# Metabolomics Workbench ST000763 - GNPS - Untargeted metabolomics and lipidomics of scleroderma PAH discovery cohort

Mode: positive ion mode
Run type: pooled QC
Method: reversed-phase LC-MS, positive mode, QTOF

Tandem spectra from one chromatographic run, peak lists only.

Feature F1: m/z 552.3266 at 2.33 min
strong (>30%): 88.114 552.321
weak (<5%): 59.063 120.089 184.074 220.128 235.152 237.161 331.145 449.264 455.141 465.232 494.363 510.359 511.193 535.277 535.304 550.561

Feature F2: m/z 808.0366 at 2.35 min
strong (>30%): 546.350
medium (5-30%): 487.279 808.032

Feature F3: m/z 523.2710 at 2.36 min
strong (>30%): 403.215 523.273
medium (5-30%): 59.063 505.423
weak (<5%): 184.074 235.144 327.198 331.141 391.355 393.297 419.207 455.134 463.231 463.273 469.405 487.407 506.335 506.362

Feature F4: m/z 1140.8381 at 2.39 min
strong (>30%): 546.352 1140.836
weak (<5%): 487.279 547.352

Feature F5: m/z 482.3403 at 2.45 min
strong (>30%): 341.305 464.313
medium (5-30%): 235.148 310.310 331.145 421.270 465.220
weak (<5%): 155.009 220.122 283.174 321.212

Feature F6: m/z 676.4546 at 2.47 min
strong (>30%): 616.176
medium (5-30%): 184.072 676.455
weak (<5%): 557.162

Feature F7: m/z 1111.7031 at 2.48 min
strong (>30%): 546.354
medium (5-30%): 473.365 474.359 475.316 475.364 475.386 487.274 617.486 659.278 659.306 737.427
weak (<5%): 473.276 475.305

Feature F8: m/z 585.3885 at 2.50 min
strong (>30%): 219.174 220.178 585.390
medium (5-30%): 221.180
weak (<5%): 203.142 568.362 568.465 583.520

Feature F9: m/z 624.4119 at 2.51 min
strong (>30%): 624.411
medium (5-30%): 59.064 259.025
weak (<5%): 88.112 171.108 184.067 184.076 221.077 281.054 403.322 431.353 562.323 571.432 571.464 589.458 607.452 607.488

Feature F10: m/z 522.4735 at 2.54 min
strong (>30%): 88.113 522.468
medium (5-30%): 184.073 505.241 505.426
weak (<5%): 469.395 487.405 487.429 504.332 504.398 504.416 505.330

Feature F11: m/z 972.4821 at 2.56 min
strong (>30%): 637.304
medium (5-30%): 581.241 654.331 972.477
weak (<5%): 638.309

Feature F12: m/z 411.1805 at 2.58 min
strong (>30%): 133.065 411.182
medium (5-30%): 105.073 135.087 195.125 196.128 197.124 198.133 310.206 310.222 393.337 394.345 394.369
weak (<5%): 88.118 197.144 243.101 309.207 370.263

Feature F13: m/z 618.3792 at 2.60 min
strong (>30%): 88.113 618.375
medium (5-30%): 531.270
weak (<5%): 119.088 338.236 339.252 340.254 397.203 559.171

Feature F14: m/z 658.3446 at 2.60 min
strong (>30%): 641.314
medium (5-30%): 583.244 584.248 585.249 617.174 638.306 639.303 640.318 658.335
weak (<5%): 528.187 529.190 582.241 637.303

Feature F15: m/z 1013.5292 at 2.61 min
strong (>30%): 637.301 736.409 974.925 1013.528
medium (5-30%): 376.321 377.328 581.234 654.335 659.277 893.265
weak (<5%): 100.114 525.185 637.348 660.274 735.280 972.488 974.413 974.442

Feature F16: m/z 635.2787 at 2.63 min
strong (>30%): 553.256 635.277
medium (5-30%): 184.071 355.214 493.231 515.343 531.269 532.279 573.172 616.159 617.199 617.421 618.168 618.187
weak (<5%): 59.063 617.185 618.147 618.393

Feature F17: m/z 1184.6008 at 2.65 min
strong (>30%): 531.273 1184.597
medium (5-30%): 397.201 548.300 637.305 654.330
weak (<5%): 119.086 411.180

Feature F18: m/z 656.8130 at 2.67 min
strong (>30%): 637.301 639.310
medium (5-30%): 525.179 527.184 581.241 582.242 583.246 616.176 640.311 654.323
weak (<5%): 337.029 394.083 395.087 526.182 581.259 584.259 638.307 639.173

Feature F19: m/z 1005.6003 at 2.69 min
strong (>30%): 369.297 1005.587
medium (5-30%): 945.500
weak (<5%): 735.271

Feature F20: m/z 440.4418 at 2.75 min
strong (>30%): 88.114 405.372 423.373 440.445
medium (5-30%): 327.082 353.218 353.319 387.357 423.255
weak (<5%): 123.121 151.143 180.978 240.152 321.198 357.255 365.305 383.140 422.345

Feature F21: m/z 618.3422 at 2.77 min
strong (>30%): 88.114
medium (5-30%): 531.274
weak (<5%): 119.086 559.166

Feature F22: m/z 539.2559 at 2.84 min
strong (>30%): 539.255
medium (5-30%): 159.080 175.015 231.078 483.192 522.424
weak (<5%): 104.107 107.049 131.049 131.087 141.071 144.057 184.073 185.075 253.122 486.399 504.409 521.381

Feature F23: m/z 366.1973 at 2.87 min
strong (>30%): 88.113 279.095 366.200
medium (5-30%): 201.047 223.113 283.209 349.297
weak (<5%): 181.059 195.128 238.145 282.186 324.180 324.191 349.262

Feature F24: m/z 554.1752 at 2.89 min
strong (>30%): 355.071 371.101
medium (5-30%): 207.032 223.063 266.998 281.051 297.082 519.140 537.149 554.172
weak (<5%): 341.018 420.186 429.087 445.120

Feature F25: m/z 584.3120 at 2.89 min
strong (>30%): 539.256 584.311
medium (5-30%): 159.080 219.174 231.079 253.123 483.205 567.450 567.475
weak (<5%): 175.014 220.179 371.221 373.099 483.178 497.279 503.454 549.443 549.473

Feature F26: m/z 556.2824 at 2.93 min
strong (>30%): 357.068 371.101 373.100
medium (5-30%): 207.033 223.063 224.064 225.060 266.999 268.997 281.052 282.052 283.048 355.070 356.071 372.101 521.139 539.144 539.256

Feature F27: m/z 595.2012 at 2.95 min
strong (>30%): 560.474 595.200
medium (5-30%): 59.063 524.448 577.478 578.486
weak (<5%): 164.924 279.233 391.360 392.358 405.375 406.378 437.388 535.363 541.447 542.456 542.479 559.484

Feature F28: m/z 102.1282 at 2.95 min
strong (>30%): 60.048 60.084 102.129
weak (<5%): 58.068 74.098

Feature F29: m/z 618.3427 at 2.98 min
strong (>30%): 88.114
medium (5-30%): 531.274
weak (<5%): 119.086 338.246 397.198 559.167

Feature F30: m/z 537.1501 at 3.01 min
strong (>30%): 281.051 355.070 371.094 403.211
medium (5-30%): 207.038 223.063 266.998 267.012 391.797 416.926 519.446
weak (<5%): 73.051 207.023 266.983 269.160 282.055 433.253 477.335
